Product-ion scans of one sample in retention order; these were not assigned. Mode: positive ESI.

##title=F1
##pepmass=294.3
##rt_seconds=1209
73.6 / 15%
83.0 / 5%
85.4 / 2%
86.1 / 2%
86.9 / 2%
87.5 / 4%
87.5 / 9%
98.9 / 2%
110.9 / 2%
172.8 / 2%
183.3 / 2%
184.1 / 3%
196.7 / 3%
196.7 / 11%
196.8 / 35%
196.9 / 12%
202.3 / 57%
221.8 / 100%
244.9 / 2%
267.0 / 2%
294.3 / 50%

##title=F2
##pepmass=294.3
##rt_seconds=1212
83.0 / 6%
87.4 / 5%
87.5 / 10%
87.5 / 5%
89.7 / 3%
89.9 / 3%
97.2 / 2%
97.9 / 2%
102.2 / 2%
104.8 / 2%
118.3 / 2%
138.3 / 2%
147.1 / 2%
184.1 / 3%
196.7 / 3%
196.7 / 12%
196.8 / 6%
196.8 / 34%
196.9 / 2%
196.9 / 5%
196.9 / 12%
202.2 / 16%
202.3 / 57%
202.4 / 13%
221.6 / 2%
221.8 / 100%
221.9 / 3%
224.8 / 2%
225.7 / 2%
240.0 / 2%
250.6 / 2%
282.8 / 3%
294.2 / 3%
294.3 / 41%
294.3 / 14%

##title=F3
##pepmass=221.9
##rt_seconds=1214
65.9 / 2%
73.6 / 14%
83.0 / 7%
87.4 / 5%
87.5 / 10%
87.5 / 4%
89.9 / 4%
90.1 / 2%
100.1 / 2%
107.1 / 2%
115.3 / 2%
140.9 / 3%
154.1 / 2%
184.1 / 3%
196.7 / 9%
196.8 / 33%
196.9 / 9%
202.3 / 58%
216.6 / 3%
221.8 / 100%

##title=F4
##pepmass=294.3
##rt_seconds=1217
75.7 / 2%
83.0 / 6%
87.5 / 10%
87.5 / 5%
89.9 / 3%
128.9 / 2%
167.0 / 2%
170.4 / 3%
184.1 / 3%
190.9 / 2%
196.7 / 10%
196.8 / 33%
196.9 / 10%
202.3 / 57%
221.8 / 100%
233.3 / 3%
294.3 / 42%

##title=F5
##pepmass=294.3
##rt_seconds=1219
73.6 / 14%
83.0 / 6%
87.5 / 8%
87.5 / 6%
89.9 / 4%
90.2 / 3%
94.7 / 2%
124.8 / 2%
136.9 / 2%
184.1 / 3%
193.5 / 3%
196.7 / 11%
196.8 / 33%
196.9 / 11%
202.3 / 58%
221.8 / 100%
235.6 / 2%
255.4 / 2%
294.3 / 46%

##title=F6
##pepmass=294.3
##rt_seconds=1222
73.6 / 15%
83.0 / 6%
85.8 / 3%
87.4 / 6%
87.5 / 8%
105.2 / 2%
116.0 / 2%
139.2 / 2%
159.9 / 2%
165.8 / 2%
183.5 / 2%
184.1 / 3%
186.9 / 2%
194.5 / 2%
196.7 / 11%
196.8 / 33%
196.9 / 9%
197.1 / 2%
202.3 / 57%
202.9 / 2%
221.8 / 100%
264.0 / 2%
294.3 / 48%

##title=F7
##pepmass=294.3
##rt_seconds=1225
73.6 / 14%
83.0 / 7%
87.5 / 10%
89.9 / 4%
128.4 / 3%
140.9 / 2%
142.9 / 3%
150.7 / 3%
153.0 / 3%
157.8 / 3%
162.6 / 2%
184.1 / 4%
193.1 / 2%
196.7 / 10%
196.8 / 34%
196.9 / 8%
202.2 / 14%
202.3 / 57%
221.8 / 100%
221.9 / 4%
233.2 / 2%
294.3 / 44%

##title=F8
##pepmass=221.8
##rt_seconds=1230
53.5 / 2%
67.6 / 2%
73.6 / 16%
73.6 / 4%
80.5 / 2%
83.0 / 6%
87.5 / 4%
87.5 / 9%
87.5 / 4%
110.6 / 2%
134.5 / 2%
142.8 / 3%
151.9 / 2%
183.5 / 3%
184.1 / 4%
191.2 / 3%
196.7 / 3%
196.7 / 11%
196.8 / 9%
196.8 / 34%
196.9 / 6%
196.9 / 12%
202.2 / 16%
202.3 / 59%
202.4 / 15%
202.5 / 3%
221.8 / 3%
221.8 / 100%
221.9 / 4%
222.2 / 3%

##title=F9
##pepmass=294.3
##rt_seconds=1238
73.6 / 11%
81.7 / 3%
83.0 / 7%
87.5 / 8%
87.5 / 3%
89.9 / 3%
90.2 / 2%
94.9 / 2%
97.0 / 2%
112.7 / 2%
118.1 / 3%
146.7 / 2%
166.0 / 3%
184.1 / 3%
196.7 / 10%
196.8 / 34%
196.9 / 11%
202.2 / 14%
202.3 / 58%
221.8 / 100%
268.9 / 2%
294.3 / 34%

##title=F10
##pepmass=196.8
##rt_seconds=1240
55.5 / 55%
59.6 / 7%
62.0 / 7%
73.6 / 13%
73.6 / 35%
73.6 / 15%
82.1 / 8%
83.0 / 19%
87.4 / 17%
87.5 / 29%
87.5 / 8%
87.5 / 15%
89.2 / 8%
89.5 / 7%
89.9 / 7%
89.9 / 8%
94.8 / 6%
133.8 / 7%
184.1 / 10%
185.8 / 8%
192.9 / 8%
196.7 / 33%
196.8 / 23%
196.8 / 10%
196.8 / 100%
196.9 / 15%
196.9 / 37%

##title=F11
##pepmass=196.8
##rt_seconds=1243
55.5 / 50%
68.7 / 7%
73.6 / 41%
73.6 / 23%
75.2 / 7%
77.1 / 6%
77.1 / 6%
83.0 / 20%
87.4 / 13%
87.5 / 7%
87.5 / 8%
87.5 / 29%
87.5 / 13%
89.9 / 8%
90.0 / 6%
90.2 / 8%
132.9 / 6%
135.9 / 6%
141.0 / 7%
146.9 / 7%
148.6 / 7%
154.0 / 7%
176.7 / 8%
183.7 / 7%
184.0 / 8%
184.2 / 8%
192.8 / 6%
196.7 / 8%
196.7 / 31%
196.8 / 22%
196.8 / 10%
196.8 / 100%
196.9 / 13%
196.9 / 34%

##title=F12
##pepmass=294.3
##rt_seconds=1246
73.6 / 13%
76.4 / 2%
83.0 / 6%
87.4 / 4%
87.5 / 11%
87.5 / 5%
91.9 / 2%
113.9 / 3%
132.3 / 3%
140.9 / 3%
144.1 / 2%
184.1 / 4%
193.0 / 2%
196.7 / 11%
196.8 / 34%
196.9 / 10%
202.3 / 59%
221.9 / 100%
246.9 / 2%
294.3 / 47%

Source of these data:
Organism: Streptomyces sp.
Study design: Mass spectrometry data of the hydroxamate siderophore legonoxamine B from a Streptomyces strain, deposited for GNPS analysis.
Run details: strain: MA37; method: HR-ESI-MS
Project: Legonoxamine B siderophore
Keywords: hydroxamate siderophore
Repository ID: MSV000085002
